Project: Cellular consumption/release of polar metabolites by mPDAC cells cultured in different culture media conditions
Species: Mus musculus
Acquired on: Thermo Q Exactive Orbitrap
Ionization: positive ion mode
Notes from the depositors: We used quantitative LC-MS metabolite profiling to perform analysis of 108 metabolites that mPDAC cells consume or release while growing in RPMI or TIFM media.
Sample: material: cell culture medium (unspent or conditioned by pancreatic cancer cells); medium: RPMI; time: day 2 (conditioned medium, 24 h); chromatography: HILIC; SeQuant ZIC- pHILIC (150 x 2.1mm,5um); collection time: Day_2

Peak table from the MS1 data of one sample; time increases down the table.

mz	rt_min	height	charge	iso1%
127.087	2.60	2.0e5	-	-
335.358	2.60	1.8e5	-	-
214.159	2.60	8.5e4	-	-
312.327	2.60	7.6e4	-	-
176.092	2.60	6.5e4	-	-
310.238	2.60	6.0e4	-	-
351.381	2.60	4.8e4	-	-
188.121	2.62	2.9e5	-	-
267.146	2.62	2.3e5	-	-
147.064	2.62	6.3e4	-	-
140.119	2.62	6.0e4	-	-
814.689	2.62	4.6e4	-	-
865.325	2.62	4.6e4	-	-
114.092	2.64	4.0e5	-	-
125.071	2.64	3.5e5	-	-
188.129	2.64	2.1e5	-	-
199.145	2.64	6.8e4	-	-
160.076	2.64	6.0e4	-	-
227.140	2.64	5.5e4	-	-
103.087	2.64	5.0e4	-	-
234.078	2.66	3.8e5	-	-
190.128	2.66	3.7e5	-	-
227.176	2.66	2.5e5	-	-
142.087	2.66	6.9e4	-	-
89.079	2.66	4.9e4	-	-
213.094	2.66	4.7e4	-	-
224.129	2.66	4.5e4	-	-
372.348	2.68	3.9e5	-	-
154.045	2.68	9.5e4	-	-
677.703	2.68	5.6e4	-	-
163.076	2.68	4.8e4	-	-
152.111	2.70	5.0e5	-	-
223.057	2.70	1.3e5	-	-
208.064	2.70	8.7e4	-	-
134.072	2.70	6.1e4	-	-
424.003	2.70	5.4e4	-	-
638.090	2.70	5.4e4	-	-
271.320	2.72	1.8e5	-	-
172.097	2.72	1.4e5	-	-
130.062	2.72	5.4e4	-	-
638.104	2.72	5.0e4	-	-
123.056	2.72	4.6e4	-	-
138.067	2.72	4.6e4	-	-
147.081	2.75	5.8e4	-	-
146.082	2.75	5.0e4	-	-
163.108	2.75	4.7e4	-	-
116.071	2.75	4.4e4	-	-
333.335	2.77	2.5e5	-	-
137.091	2.77	1.2e5	-	-
133.076	2.77	7.3e4	-	-
842.712	2.77	6.8e4	-	-
235.118	2.77	5.7e4	-	-
136.097	2.77	4.4e4	-	-
166.108	2.79	1.3e5	-	-
180.125	2.79	1.1e5	-	-
138.092	2.79	7.5e4	-	-
284.198	2.79	5.0e4	-	-
344.317	2.81	7.6e4	-	-
252.145	2.81	6.5e4	-	-
162.113	2.81	6.3e4	-	-
210.113	2.81	5.0e4	-	-
174.088	2.81	5.0e4	-	-
355.064	2.83	8.2e4	-	-
212.087	2.83	7.8e4	-	-
206.139	2.85	9.3e4	-	-
400.888	2.85	8.8e4	-	-
221.101	2.85	5.6e4	-	-
310.132	2.87	1.3e5	-	-
159.525	2.87	5.8e4	-	-
141.079	2.89	3.8e5	-	-
143.155	2.89	9.4e4	-	-
413.108	2.89	8.8e4	-	-
360.322	2.89	4.4e4	-	-
424.068	2.89	4.4e4	-	-
308.131	2.91	5.6e5	-	-
150.055	2.91	3.0e5	-	-
182.082	2.91	2.3e5	-	-
214.253	2.91	1.2e5	-	-
298.098	2.91	4.7e4	-	-
104.075	2.91	4.7e4	-	-
104.068	2.91	4.6e4	-	-
311.130	2.93	2.9e5	-	-
208.155	2.93	1.3e5	-	-
294.207	2.93	1.0e5	-	-
444.896	2.93	4.3e4	-	-
136.043	2.95	1.3e5	-	-
164.092	2.95	5.3e4	-	-
220.150	2.95	4.9e4	-	-
146.110	2.97	7.5e4	-	-
89.071	2.97	6.7e4	-	-
322.911	2.97	6.4e4	-	-
210.134	2.97	4.4e4	-	-
148.118	2.99	8.9e4	-	-
362.291	2.99	5.2e4	-	-
165.106	2.99	4.6e4	-	-
149.102	3.07	1.9e5	-	-
212.106	3.11	4.6e4	-	-
472.442	3.13	7.3e4	-	-
687.578	3.13	6.4e4	-	-
387.181	3.13	4.9e4	-	-
713.609	3.13	4.7e4	-	-
719.562	3.13	4.3e4	-	-
129.070	3.19	6.1e4	-	-
420.426	3.19	5.2e4	-	-
405.200	3.27	5.0e4	-	-
521.514	3.27	4.9e4	-	-
108.069	3.29	7.0e4	-	-
630.619	3.29	5.9e4	-	-
120.056	3.29	4.3e4	-	-
520.510	3.37	1.3e5	-	-
326.197	3.39	4.7e4	-	-
570.459	3.41	5.8e4	-	-
700.628	3.43	2.1e5	-	-
290.270	3.43	9.1e4	-	-
161.097	3.43	7.7e4	-	-
368.426	3.45	5.0e5	-	-
262.145	3.45	1.9e5	-	-
304.372	3.45	1.2e5	-	-
238.200	3.45	5.9e4	-	-
145.986	3.45	5.3e4	-	-
167.101	3.45	5.2e4	-	-
261.122	3.49	4.9e5	-	-
180.125	3.49	3.0e5	-	-
91.113	3.49	2.4e5	-	-
302.197	3.49	1.9e5	-	-
173.137	3.49	1.6e5	-	-
237.124	3.49	1.4e5	-	-
218.139	3.49	9.1e4	-	-
386.328	3.49	8.0e4	-	-
310.132	3.51	6.0e5	1	31
127.087	3.51	5.8e5	-	-
208.155	3.51	5.5e5	-	-
280.166	3.51	4.9e5	1	17
188.129	3.51	4.0e5	-	-
208.064	3.51	3.1e5	-	-
413.108	3.51	2.9e5	-	-
194.082	3.51	2.6e5	-	-
638.098	3.51	2.6e5	-	-
100.076	3.51	2.5e5	-	-
344.317	3.51	2.5e5	-	-
306.182	3.51	2.4e5	-	-
205.147	3.51	2.4e5	-	-
154.123	3.51	2.2e5	-	-
132.102	3.51	2.1e5	-	-
138.095	3.51	2.0e5	-	-
293.157	3.51	2.0e5	-	-
165.106	3.51	2.0e5	-	-
341.048	3.51	1.9e5	-	-
523.460	3.51	1.9e5	-	-
402.358	3.51	1.8e5	-	-
193.092	3.51	1.6e5	-	-
374.172	3.51	1.6e5	-	-
228.124	3.51	1.4e5	-	-
213.114	3.51	1.3e5	-	-
312.363	3.51	1.3e5	-	-
115.618	3.51	1.3e5	-	-
133.073	3.51	1.2e5	-	-
180.102	3.51	1.2e5	-	-
224.294	3.51	1.2e5	-	-
274.202	3.51	1.2e5	-	-
198.113	3.51	1.1e5	-	-
395.814	3.51	1.1e5	-	-
189.149	3.51	1.1e5	-	-
231.124	3.51	1.1e5	-	-
352.322	3.51	1.1e5	-	-
114.092	3.51	1.1e5	-	-
212.129	3.51	1.1e5	-	-
216.160	3.51	1.0e5	-	-
341.031	3.51	1.0e5	-	-
326.218	3.51	9.9e4	-	-
191.165	3.51	9.9e4	-	-
250.192	3.51	9.5e4	-	-
132.066	3.51	9.0e4	-	-
250.989	3.51	8.6e4	-	-
73.007	3.51	7.5e4	-	-
215.100	3.53	4.8e5	2	40
102.093	3.53	3.9e5	-	-
220.150	3.53	3.7e5	-	-
84.059	3.53	3.5e5	-	-
204.124	3.53	3.4e5	-	-
424.057	3.53	3.2e5	-	-
79.029	3.53	3.2e5	-	-
247.167	3.53	2.8e5	-	-
135.549	3.53	2.7e5	-	-
162.114	3.53	2.6e5	-	-
235.120	3.53	2.5e5	-	-
152.071	3.53	2.5e5	-	-
92.089	3.53	2.5e5	-	-
109.124	3.53	2.4e5	-	-
553.879	3.53	2.3e5	-	-
143.082	3.53	2.3e5	-	-
79.042	3.53	2.3e5	-	-
314.181	3.53	2.1e5	-	-
159.585	3.53	2.1e5	-	-
206.058	3.53	1.9e5	-	-
89.071	3.53	1.8e5	-	-
523.470	3.53	1.8e5	-	-
211.111	3.53	1.7e5	-	-
159.466	3.53	1.6e5	-	-
276.181	3.53	1.6e5	-	-
320.207	3.53	1.6e5	-	-
146.713	3.53	1.6e5	-	-
197.556	3.53	1.5e5	-	-
232.649	3.53	1.5e5	-	-
668.168	3.53	1.5e5	-	-
206.139	3.53	1.5e5	-	-
668.200	3.53	1.4e5	-	-
216.326	3.53	1.4e5	-	-
173.129	3.53	1.4e5	-	-
302.148	3.53	1.3e5	-	-
384.584	3.53	1.3e5	-	-
342.203	3.53	1.3e5	-	-
92.482	3.53	1.3e5	-	-
210.088	3.53	1.2e5	-	-
469.808	3.53	1.2e5	-	-
187.145	3.53	1.2e5	-	-
213.124	3.53	1.2e5	-	-
142.520	3.53	1.2e5	-	-
367.208	3.53	1.2e5	-	-
152.946	3.53	1.1e5	-	-
104.427	3.53	1.1e5	-	-
294.448	3.53	1.1e5	-	-
271.362	3.53	1.1e5	-	-
312.401	3.53	1.1e5	-	-
121.901	3.53	1.1e5	-	-
250.887	3.53	1.0e5	-	-
211.764	3.53	1.0e5	-	-
98.823	3.53	1.0e5	-	-
85.207	3.53	1.0e5	-	-
360.179	3.53	9.8e4	-	-
158.611	3.53	9.7e4	-	-
506.437	3.53	9.5e4	-	-
225.124	3.53	8.8e4	-	-
184.109	3.53	8.6e4	-	-
195.089	3.53	8.3e4	-	-
81.562	3.53	8.2e4	-	-
155.091	3.53	8.1e4	-	-
228.233	3.53	8.1e4	-	-
71.804	3.53	7.6e4	-	-
99.431	3.53	7.5e4	-	-
246.134	3.55	5.2e5	-	-
127.069	3.55	3.7e5	-	-
246.157	3.55	3.6e5	-	-
180.160	3.55	3.1e5	-	-
85.066	3.55	3.0e5	-	-
159.525	3.55	2.6e5	-	-
187.061	3.55	2.5e5	-	-
119.061	3.55	2.2e5	-	-
148.097	3.55	2.1e5	-	-
80.050	3.55	2.1e5	-	-
173.102	3.55	2.1e5	-	-
176.113	3.55	2.0e5	-	-
180.066	3.55	1.9e5	-	-
174.117	3.55	1.9e5	-	-
424.006	3.55	1.7e5	-	-
174.055	3.55	1.7e5	-	-
124.077	3.55	1.6e5	-	-
662.499	3.55	1.6e5	-	-
350.416	3.55	1.5e5	-	-
245.196	3.55	1.4e5	-	-
424.364	3.55	1.3e5	-	-
176.038	3.55	1.2e5	-	-
246.171	3.55	1.2e5	-	-
159.113	3.55	1.1e5	-	-
196.092	3.55	1.1e5	-	-
184.732	3.55	1.1e5	-	-
205.904	3.55	1.1e5	-	-
638.340	3.55	1.1e5	-	-
168.776	3.55	9.7e4	-	-
109.809	3.55	9.4e4	-	-
221.039	3.55	9.3e4	-	-
82.048	3.55	8.7e4	-	-
173.116	3.55	8.5e4	-	-
94.786	3.55	8.5e4	-	-
165.625	3.55	8.5e4	-	-
245.150	3.55	8.5e4	-	-
214.144	3.55	7.4e4	-	-
123.052	3.57	5.2e5	-	-
120.102	3.57	3.1e5	-	-
170.093	3.57	2.7e5	-	-
166.109	3.57	2.0e5	-	-
144.066	3.57	1.6e5	-	-
140.119	3.57	1.2e5	-	-
169.098	3.57	8.6e4	-	-
174.113	3.59	1.8e5	-	-
195.067	3.59	1.6e5	-	-
228.269	3.59	1.6e5	-	-
191.092	3.59	1.0e5	-	-
393.287	3.59	7.2e4	-	-
800.711	3.61	1.2e5	-	-
192.160	3.61	7.6e4	-	-
214.108	3.61	6.2e4	-	-
655.336	3.61	4.5e4	-	-
276.145	3.63	2.0e5	-	-
237.911	3.63	1.0e5	-	-
154.087	3.63	6.0e4	-	-
216.124	3.63	5.9e4	-	-
162.097	3.63	4.9e4	-	-
373.351	3.63	4.9e4	-	-
235.914	3.65	3.5e5	-	-
103.956	3.65	2.8e5	-	-
209.122	3.65	1.2e5	-	-
105.954	3.65	1.0e5	-	-
212.104	3.65	1.0e5	-	-
143.155	3.65	6.5e4	-	-
199.108	3.65	6.3e4	-	-
194.049	3.65	5.5e4	-	-
206.123	3.65	5.3e4	-	-
233.915	3.67	4.0e5	-	-
250.094	3.67	2.8e5	1	15
315.113	3.67	1.9e5	-	-
134.082	3.67	1.7e5	-	-
678.478	3.67	5.7e4	-	-
260.128	3.67	5.5e4	-	-
138.055	3.67	4.7e4	-	-
163.076	3.67	4.7e4	-	-
149.083	3.67	4.5e4	-	-
247.108	3.69	2.3e5	-	-
174.105	3.69	7.2e4	-	-
326.197	3.69	5.5e4	-	-
183.078	3.69	4.8e4	-	-
376.343	3.69	4.7e4	-	-
295.166	3.69	4.4e4	-	-
232.155	3.71	9.0e4	-	-
145.980	3.71	5.5e4	-	-
362.291	3.71	5.3e4	-	-
138.067	3.71	5.3e4	-	-
170.118	3.73	1.7e5	1	21
220.064	3.73	1.2e5	-	-
399.028	3.75	6.2e4	-	-
104.074	3.75	5.0e4	-	-
146.102	3.77	1.7e5	-	-
353.267	3.77	6.6e4	-	-
270.156	3.79	1.2e5	-	-
253.129	3.79	7.4e4	-	-
132.075	3.79	5.0e4	-	-
203.140	3.81	5.0e4	-	-
419.317	3.81	4.9e4	-	-
252.110	3.83	1.4e5	-	-
151.053	3.83	9.7e4	-	-
342.172	3.83	5.9e4	-	-
147.077	3.85	1.4e5	-	-
176.038	3.87	1.2e5	-	-
283.195	3.87	5.5e4	-	-
201.124	3.87	5.2e4	-	-
133.107	3.91	9.5e4	-	-
282.192	3.93	3.5e5	-	-
207.107	3.93	1.2e5	-	-
187.112	3.93	8.2e4	-	-
104.067	3.93	4.9e4	-	-
117.066	3.93	4.8e4	-	-
159.086	3.95	8.9e4	-	-
214.181	3.95	5.0e4	-	-
405.200	3.97	6.3e4	-	-
180.124	3.99	1.3e5	-	-
147.086	3.99	6.7e4	-	-
388.255	3.99	5.1e4	-	-
138.055	4.01	8.2e4	-	-
200.238	4.03	1.9e5	-	-
340.349	4.03	8.0e4	-	-
300.279	4.03	5.4e4	-	-
75.100	4.03	4.7e4	-	-
170.091	4.05	3.1e5	-	-
170.070	4.05	1.8e5	-	-
262.125	4.05	8.8e4	-	-
523.458	4.05	6.7e4	-	-
233.093	4.05	6.3e4	-	-
168.776	4.05	5.3e4	-	-
638.336	4.05	5.3e4	-	-
164.113	4.05	5.2e4	-	-
248.059	4.05	5.0e4	-	-
469.811	4.05	5.0e4	-	-
202.108	4.05	4.8e4	-	-
536.214	4.05	4.8e4	-	-
444.895	4.05	4.7e4	-	-
227.139	4.05	4.7e4	-	-
165.626	4.05	4.5e4	-	-
130.864	4.05	4.5e4	-	-
318.196	4.05	4.5e4	-	-
311.315	4.05	4.4e4	-	-
111.056	4.05	4.4e4	-	-
261.160	4.05	4.4e4	-	-
160.097	4.07	3.4e5	-	-
273.059	4.07	3.1e5	-	-
290.116	4.07	2.7e5	-	-
124.076	4.07	1.6e5	-	-
193.098	4.07	1.6e5	-	-
244.168	4.07	1.3e5	-	-
424.035	4.07	1.2e5	-	-
159.523	4.07	1.1e5	-	-
235.093	4.07	9.2e4	-	-
553.839	4.07	9.1e4	-	-
865.314	4.07	7.7e4	-	-
424.007	4.07	7.5e4	-	-
250.888	4.07	6.2e4	-	-
129.139	4.07	5.9e4	-	-
294.447	4.07	5.9e4	-	-
325.228	4.07	5.5e4	-	-
354.286	4.07	5.4e4	-	-
85.261	4.07	4.9e4	-	-
